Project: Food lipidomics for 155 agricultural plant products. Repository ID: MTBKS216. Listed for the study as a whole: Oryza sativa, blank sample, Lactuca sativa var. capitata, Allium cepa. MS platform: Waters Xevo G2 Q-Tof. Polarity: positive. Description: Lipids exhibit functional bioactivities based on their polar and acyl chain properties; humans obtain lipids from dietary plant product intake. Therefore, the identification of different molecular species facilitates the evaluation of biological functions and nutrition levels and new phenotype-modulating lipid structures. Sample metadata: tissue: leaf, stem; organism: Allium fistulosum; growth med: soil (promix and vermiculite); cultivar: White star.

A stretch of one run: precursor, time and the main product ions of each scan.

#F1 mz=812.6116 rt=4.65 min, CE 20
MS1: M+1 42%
strong (>30%): 184.0738
medium (5-30%): 185.0699 185.0809 812.6115
weak (<5%): 184.0487

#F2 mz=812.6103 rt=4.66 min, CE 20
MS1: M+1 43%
strong (>30%): 184.0742
medium (5-30%): 812.6147
weak (<5%): 185.0786 355.3079 703.8754 717.1191

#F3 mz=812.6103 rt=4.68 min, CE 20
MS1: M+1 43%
strong (>30%): 184.0740
medium (5-30%): 185.0797 812.6165
weak (<5%): 184.0405

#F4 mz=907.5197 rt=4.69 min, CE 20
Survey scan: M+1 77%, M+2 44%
strong (>30%): 569.2018 570.2043 628.2156 629.2208 630.2241
medium (5-30%): 541.1937 541.2165 542.2141 571.2003 601.2254 631.2268 907.5069
weak (<5%): 495.1593 569.1295 570.1489 600.2089 602.2180 602.2416 603.2295 609.2673 819.4920 819.5269 820.4910 821.5032 879.5435 880.5313 881.5221 888.5698

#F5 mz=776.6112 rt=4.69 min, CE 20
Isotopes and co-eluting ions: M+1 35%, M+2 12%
strong (>30%): 664.6203 665.6251
medium (5-30%): 184.0760 262.2551 280.2614 298.2742 646.6056 666.6246
weak (<5%): 184.0565 263.2278 299.2798 313.2649 411.3993 647.6211 665.5740 667.6186

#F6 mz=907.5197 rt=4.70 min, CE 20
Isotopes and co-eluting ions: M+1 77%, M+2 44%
strong (>30%): 569.2027 570.2064 628.2151 629.2231 630.2234
medium (5-30%): 495.1708 541.2064 542.2107 571.1899 600.2261 601.2241 602.2325 631.2266 819.5179 879.5328 880.5263 907.5100
weak (<5%): 543.2015 573.2219 598.2110 599.1879 600.2012 601.2448 602.2125 628.1165 737.2821 819.4930 820.5062

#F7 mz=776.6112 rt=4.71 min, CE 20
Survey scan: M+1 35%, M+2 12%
strong (>30%): 664.6226 665.6177
medium (5-30%): 280.2616 298.2696 666.6179
weak (<5%): 133.1017 135.1182 184.0681 184.0788 262.2523 263.2450 281.2648 299.2802 384.3574 645.7651 646.6158 647.6204 664.5369 666.6577 667.6570 759.5903

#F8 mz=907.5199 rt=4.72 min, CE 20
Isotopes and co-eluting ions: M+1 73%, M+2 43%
strong (>30%): 569.2018 570.2025 628.2145 629.2205 630.2225
medium (5-30%): 541.2136 542.2120 571.2024 600.2151 601.2298 602.2251 631.2261 819.4945 819.5361 879.5268 880.5149 907.5182
weak (<5%): 495.1542 543.1906 543.2250 553.2095 570.3120 597.1979 603.2348 659.2645 820.4993 881.5184 888.5594

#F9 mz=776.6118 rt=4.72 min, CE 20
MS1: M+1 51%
strong (>30%): 664.6237 665.6240
medium (5-30%): 262.2513 280.2650 298.2779 299.2903 666.6303
weak (<5%): 161.1343 184.0720 184.0848 233.2204 245.2262 250.2327 263.2228 263.2382 263.2511 281.2669 282.2635 298.2627 468.3933 646.6065 647.6174

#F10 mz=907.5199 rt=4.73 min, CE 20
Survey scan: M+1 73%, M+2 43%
strong (>30%): 569.2028 570.2068 628.2152 629.2237 630.2243
medium (5-30%): 541.2032 542.2125 571.2064 600.2241 601.2264 602.2380 631.2300 819.5038 879.5175 907.5214
weak (<5%): 495.1637 496.1629 542.1838 543.2006 597.1808 597.1970 601.1981 603.2402 609.2603 820.5037 880.5252 881.5214 888.5466

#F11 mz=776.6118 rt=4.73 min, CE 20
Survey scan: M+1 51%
strong (>30%): 664.6206 665.6271
medium (5-30%): 280.2635 666.6380
weak (<5%): 123.1156 184.0723 191.1391 262.2516 262.2646 263.2523 298.2788 299.2832 426.3866 435.6899 646.5956 646.6219 664.5079 666.5881 667.6157 667.6469 668.8415 758.5898

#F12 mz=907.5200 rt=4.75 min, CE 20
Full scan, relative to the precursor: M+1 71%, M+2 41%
strong (>30%): 569.2029 570.2042 628.2149 629.2190 630.2241
medium (5-30%): 541.2049 542.2213 571.2103 601.2398 631.2305 881.5281 907.5212
weak (<5%): 495.1592 542.1891 569.1250 597.2023 600.2119 601.2139 602.2183 629.1521 631.2004 632.2159 819.4894 820.5005 821.5062 879.5005 879.5421 880.5104

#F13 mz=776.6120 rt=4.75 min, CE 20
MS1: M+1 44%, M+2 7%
strong (>30%): 664.6241 665.6304
medium (5-30%): 262.2534 280.2636 646.6157 666.6369
weak (<5%): 154.1106 184.0633 184.0755 185.0829 263.2476 263.2619 298.2744 359.9032 647.6175 664.5342 664.7160 665.5255 667.6232 670.9274 759.5815

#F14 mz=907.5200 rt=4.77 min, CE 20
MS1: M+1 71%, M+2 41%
strong (>30%): 569.2002 570.1976 628.2213 629.2230 630.2286
medium (5-30%): 541.1785 541.2082 569.2237 571.1835 571.2109 600.2254 601.2334 630.1876 631.2092 631.2421 736.3827 879.5257 881.4977 907.5176
weak (<5%): 526.2018 597.1917 601.2120 602.2256 609.2524 819.5008 820.5011 880.5540 888.5568

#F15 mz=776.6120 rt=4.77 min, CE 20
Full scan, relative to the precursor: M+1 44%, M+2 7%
strong (>30%): 664.6250 665.6257
medium (5-30%): 262.2562 280.2606 298.2642 665.6542 666.6260
weak (<5%): 123.1165 184.0759 232.9026 263.2399 263.2538 281.2440 281.2709 298.2843 384.3852 387.3897 440.3995 644.2311 646.6026 646.6277 648.6258 664.5630

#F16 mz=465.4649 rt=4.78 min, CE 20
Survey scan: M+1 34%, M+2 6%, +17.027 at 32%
strong (>30%): 465.4643
medium (5-30%): 109.1033 111.1158 123.1180 137.1299
weak (<5%): 105.0732 107.0856 107.0899 109.0961 110.1068 111.1057 111.1223 112.1161 121.0999 124.1237 135.1203 138.1329 149.1341 151.1467 151.1559 183.1769 191.1836 205.1788 208.2095 221.2300 255.2393 329.7457 429.4481

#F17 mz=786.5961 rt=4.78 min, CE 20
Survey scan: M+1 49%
strong (>30%): 184.0736
medium (5-30%): 185.0773 786.5963

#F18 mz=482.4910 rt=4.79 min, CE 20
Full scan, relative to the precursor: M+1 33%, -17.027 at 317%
strong (>30%): 465.4681 466.4720
medium (5-30%): 109.0999
weak (<5%): 106.0704 107.0769 107.0901 108.0883 110.1011 111.1188 121.1057 122.0999 123.1152 123.1200 135.1176 137.1352 149.1312 192.1837 219.2052 247.2344 379.3792 402.7251 429.4361 447.4464 450.4860 465.3187 465.4119 467.4688 467.4976

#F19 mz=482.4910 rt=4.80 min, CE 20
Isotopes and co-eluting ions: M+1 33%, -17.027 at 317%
strong (>30%): 465.4644
medium (5-30%): 109.1021 123.1216 466.4525 466.4710 466.4921
weak (<5%): 107.0842 111.1198 121.1033 123.1083 137.1234 191.1871 233.2314 249.2620 281.2843 281.2946 449.4532 465.3909 467.4466 467.4723 467.4904

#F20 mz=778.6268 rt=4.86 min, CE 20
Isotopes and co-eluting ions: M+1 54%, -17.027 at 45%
strong (>30%): 666.6364
medium (5-30%): 184.0757 282.2807 300.2908 667.6213 667.6515 668.6529 760.6190
weak (<5%): 177.1326 264.2702 265.2542 265.2773 301.2773 301.2988 426.3825 438.4724 631.6263 648.5898 648.6339 649.5666 667.3515 668.6110 669.6417

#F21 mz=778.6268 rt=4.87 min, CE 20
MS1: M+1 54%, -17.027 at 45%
strong (>30%): 666.6390 667.6415
medium (5-30%): 184.0733 282.2775 300.2892 668.6477
weak (<5%): 121.1104 252.2730 264.2658 265.2508 283.2817 301.2901 378.3588 384.3648 630.6104 648.6353 649.6318 664.6019 760.6288 761.6268

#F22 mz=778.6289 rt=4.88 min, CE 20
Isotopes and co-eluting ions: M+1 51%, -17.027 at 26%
strong (>30%): 666.6342 667.6438
medium (5-30%): 184.0745 282.2782 300.2914 668.6423
weak (<5%): 166.0521 240.2681 264.2625 265.2470 265.2691 283.2957 300.2743 301.2976 436.4164 603.6180 648.6343 649.6383 650.6281 665.6503 667.5435 669.6504 778.6378

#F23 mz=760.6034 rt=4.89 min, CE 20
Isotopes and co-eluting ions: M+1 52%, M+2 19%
strong (>30%): 184.0741 648.6266
medium (5-30%): 185.0772 649.6355
weak (<5%): 125.0070 185.0860 186.0677 186.0822 280.2599 280.2710 298.2688 298.2808 299.2727 300.9447 368.3874 632.5623 647.4658 649.5288 649.6027 650.6010 650.6380 650.6667 758.5859

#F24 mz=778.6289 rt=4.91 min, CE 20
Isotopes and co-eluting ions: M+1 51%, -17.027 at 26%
strong (>30%): 666.6398 667.6398
medium (5-30%): 184.0610 184.0739 282.2813 300.2878 648.6237 668.6474
weak (<5%): 136.1216 264.2704 265.2548 270.2774 283.2795 300.3062 301.2963 570.8596 649.6133 649.6501 666.5338 669.6223 669.6888 760.6371 761.6141

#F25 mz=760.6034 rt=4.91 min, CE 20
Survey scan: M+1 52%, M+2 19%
strong (>30%): 184.0747 648.6335
medium (5-30%): 185.0765 298.2743 648.5986 649.6182
weak (<5%): 119.0865 123.1199 184.0228 184.0462 185.1108 186.0747 262.2553 263.2549 280.2570 280.2761 299.2851 325.3220 648.5546 650.6111 650.6426

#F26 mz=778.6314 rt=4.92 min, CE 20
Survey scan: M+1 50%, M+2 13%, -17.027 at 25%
strong (>30%): 666.6406 667.6412
medium (5-30%): 184.0727 184.0798 264.2722 282.2778 300.2860 300.3014 401.4213 648.6017 648.6459 668.6161 668.6467
weak (<5%): 121.0984 137.1339 252.2665 262.2593 265.2395 265.2554 277.6989 282.2904 283.2888 301.2927 321.3317 359.9309 649.6391 668.6663 669.7985

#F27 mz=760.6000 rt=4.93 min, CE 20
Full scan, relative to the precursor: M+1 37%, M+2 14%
strong (>30%): 184.0747
medium (5-30%): 184.0438 185.0831 648.6356 649.6320 760.5949
weak (<5%): 140.8297 182.1856 186.0827 262.2544 263.2405 298.2833 368.3922 418.2484 431.3492 649.5328 650.6252 650.6643 742.6372

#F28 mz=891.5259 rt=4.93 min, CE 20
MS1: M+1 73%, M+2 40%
strong (>30%): 555.2236 556.2289 614.2355 615.2562 616.2416 891.5159
medium (5-30%): 481.1658 481.1901 543.1937 557.2269 583.2119 585.2313 614.2134 617.2479 696.4614
weak (<5%): 337.8805 347.1191 455.2133 481.2099 514.2263 541.1960 554.2271 583.2522 584.2028 584.2371 585.2621 614.4169 855.6632

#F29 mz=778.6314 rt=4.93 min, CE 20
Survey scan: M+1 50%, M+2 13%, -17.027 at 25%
strong (>30%): 184.0742 666.6398 667.6400
medium (5-30%): 282.2723 282.2878 300.2757 300.2905 667.6143 667.6664
weak (<5%): 185.0766 252.2673 262.2565 263.2587 264.2631 264.2799 283.2670 283.2834 301.2874 426.3887 570.9546 590.6136 648.6142 649.6445 665.6597 668.6227 668.6660 669.6325

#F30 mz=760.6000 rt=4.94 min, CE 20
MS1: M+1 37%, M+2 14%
strong (>30%): 184.0734
medium (5-30%): 185.0746 648.6207 760.5933
weak (<5%): 125.0007 184.0282 185.0128 186.0769 280.2779 299.2800 620.5835 649.5498 649.6381 650.6547 758.4961 758.5626

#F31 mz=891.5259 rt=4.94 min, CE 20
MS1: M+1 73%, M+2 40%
strong (>30%): 555.2099 614.2374 615.2449 616.2505 891.5217
medium (5-30%): 481.1668 555.2330 556.2149 556.2405 557.2097 557.2487 583.2017 584.2253 585.2222 615.2233 616.1773 616.2173 617.2274 617.2559
weak (<5%): 455.2212 539.1907 541.2339 554.1641 558.2406 582.2202 584.1836 602.3362 831.5443

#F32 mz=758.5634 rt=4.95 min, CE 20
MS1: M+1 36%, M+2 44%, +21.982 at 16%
strong (>30%): 184.0754
medium (5-30%): 648.6279
weak (<5%): 124.9917 125.0056 185.0739 185.0827 384.3763 648.6537 649.6428 650.7596

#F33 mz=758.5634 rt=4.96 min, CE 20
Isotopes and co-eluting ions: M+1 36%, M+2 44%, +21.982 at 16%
strong (>30%): 184.0758
medium (5-30%): 185.0739 648.6278 758.5684
weak (<5%): 124.9966 183.9475 184.0466 186.9040 648.6031 648.6522 649.6518

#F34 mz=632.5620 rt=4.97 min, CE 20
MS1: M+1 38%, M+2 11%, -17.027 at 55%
strong (>30%): 121.0663
medium (5-30%): 122.0712
weak (<5%): 109.1000 121.0375 123.0702 291.2759 333.0188 451.4716 459.4580 545.5002

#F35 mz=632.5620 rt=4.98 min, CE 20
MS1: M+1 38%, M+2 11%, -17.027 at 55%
strong (>30%): 121.0668
weak (<5%): 122.0677 122.0748 125.1337 138.0960

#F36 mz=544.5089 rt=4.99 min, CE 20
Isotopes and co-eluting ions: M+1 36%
strong (>30%): 121.0668 544.5020
medium (5-30%): 122.0686 138.0839 138.0936
weak (<5%): 122.0755 123.0888 139.0909 189.1573

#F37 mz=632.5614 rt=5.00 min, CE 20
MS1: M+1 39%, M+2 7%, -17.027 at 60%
strong (>30%): 121.0659
medium (5-30%): 122.0679
weak (<5%): 111.1195 123.0749 217.1955 249.2359 477.4818

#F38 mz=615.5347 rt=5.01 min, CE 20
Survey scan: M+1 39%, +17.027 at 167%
strong (>30%): 121.0622 121.0694
medium (5-30%): 121.0529 122.0699
weak (<5%): 120.9473 138.0959 151.1102 158.0988 161.1349 207.1773 217.1975 291.2875 302.2186 359.3592 449.4559 450.4689 544.5219

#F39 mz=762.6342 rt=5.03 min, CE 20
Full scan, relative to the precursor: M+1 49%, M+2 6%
strong (>30%): 650.6443 651.6502
medium (5-30%): 184.0717 300.2902 652.6534
weak (<5%): 109.1038 169.1100 184.0854 185.0767 252.2697 264.2666 265.2763 282.2679 282.2817 283.2627 283.2800 301.2940 368.3892 392.3704 632.6141 651.5875 651.7759

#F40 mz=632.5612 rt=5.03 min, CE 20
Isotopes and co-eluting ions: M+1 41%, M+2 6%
strong (>30%): 121.0669
medium (5-30%): 122.0652
weak (<5%): 119.0863 122.0737 122.0832 477.4481 615.5300

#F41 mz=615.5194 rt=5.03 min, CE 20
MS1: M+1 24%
strong (>30%): 121.0657
medium (5-30%): 122.0693 248.2352 449.4701
weak (<5%): 119.0892 121.0403 122.0780 138.0891 147.1188 162.1404 221.1974 248.2530 265.2469 292.2685 314.2823 315.2842 316.2968 319.1351 339.2992 359.2544 450.4634 459.4620 494.4469

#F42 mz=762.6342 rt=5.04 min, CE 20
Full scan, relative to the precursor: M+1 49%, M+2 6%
strong (>30%): 650.6426 651.6498
medium (5-30%): 184.0721 282.2829 300.2928 651.6719
weak (<5%): 111.1219 185.0751 191.1101 264.2679 264.2800 265.2634 283.2766 334.3592 368.3972 381.0875 495.4485 614.6313 621.4481 632.6351 634.6414 652.6050 652.6476 652.6789 744.6182

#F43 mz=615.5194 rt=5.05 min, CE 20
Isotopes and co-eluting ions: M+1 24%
strong (>30%): 121.0688
medium (5-30%): 122.0686 216.2153 316.2787 338.2721 359.2432
weak (<5%): 110.1028 122.0732 125.1312 137.1323 169.0853 209.1193 263.2419 297.2825 314.2859 315.2821 333.2952 335.2563 335.3423 337.2798 338.2872 339.2596 363.3472 379.1958 441.4327 449.4702 450.4737 460.2929

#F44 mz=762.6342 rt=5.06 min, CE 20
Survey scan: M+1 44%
strong (>30%): 650.6187 650.6405 651.6448
medium (5-30%): 184.0758 282.2862 300.2811 300.2986 652.6462
weak (<5%): 151.0791 159.1200 185.0781 186.0871 264.2745 266.2509 270.2874 283.2787 301.2768 301.2973 325.2176 368.3910 632.6234 634.6489 650.5495 652.5627 653.6738 760.6038

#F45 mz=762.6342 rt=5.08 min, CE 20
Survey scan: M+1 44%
strong (>30%): 650.6434 651.6458
medium (5-30%): 184.0771 282.2809 300.2898 652.6445
weak (<5%): 130.1288 184.0563 185.0776 247.2361 252.2657 264.2547 264.2717 282.2576 301.2848 301.3027 302.2875 333.3472 632.6360 633.6488 639.2436 651.5368 653.6431 744.6283

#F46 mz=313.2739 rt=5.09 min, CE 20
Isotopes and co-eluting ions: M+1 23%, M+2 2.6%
strong (>30%): 108.0848 110.1112 131.1129 133.1574 287.8989 309.3597

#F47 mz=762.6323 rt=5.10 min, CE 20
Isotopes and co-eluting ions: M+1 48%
strong (>30%): 650.6434 651.6495
medium (5-30%): 135.1167 184.0749 282.2766 282.2883 300.2812 300.2975 649.5989 652.6566
weak (<5%): 187.1461 262.2610 264.2752 265.2438 286.2746 301.2856 392.3971 449.8784 576.5084 632.6388 633.6271 633.7667 648.6008 649.6537 650.4799 652.6115 652.6897 653.6578

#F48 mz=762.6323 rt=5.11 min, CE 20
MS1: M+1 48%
strong (>30%): 300.2857 650.6397
medium (5-30%): 184.0739 265.2599 651.6351 651.6625 652.6460 657.4059
weak (<5%): 125.0006 167.0807 184.0518 185.0708 185.0884 186.0829 203.1087 254.2937 262.2600 264.2710 282.2771 282.2917 283.2821 338.2228 571.4626 606.5582 632.6115 632.6393 667.4492 730.4621

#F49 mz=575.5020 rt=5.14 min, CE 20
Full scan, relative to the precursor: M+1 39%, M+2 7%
strong (>30%): 575.4954
medium (5-30%): 121.0995 123.1077 124.1225 168.1443 175.1476 207.1747 279.0994 313.2336 323.1060 473.4422
weak (<5%): 107.0814 107.0877 109.0768 123.1207 239.2309 239.2451 244.0089

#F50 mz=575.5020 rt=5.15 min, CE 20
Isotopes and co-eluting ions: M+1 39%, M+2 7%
strong (>30%): 575.4954
medium (5-30%): 105.0716 107.0857 107.8493 109.0925 111.1213 121.0734 135.1131 137.1366 138.9862 147.1201 151.1494 177.1604 239.2377 263.2389 265.2365 313.2353 313.2663 489.4939

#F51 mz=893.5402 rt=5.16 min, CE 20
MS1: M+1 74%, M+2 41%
strong (>30%): 555.2243 556.2282 614.2374 615.2435 616.2451 893.5441
medium (5-30%): 557.2264 583.2199 584.2216 585.2235 617.2446
weak (<5%): 481.1887 482.1779 482.2029 483.1933 539.2399 558.2256 582.2139 586.2006 587.2325 587.2593 616.1620 618.2483 833.5201 834.5269
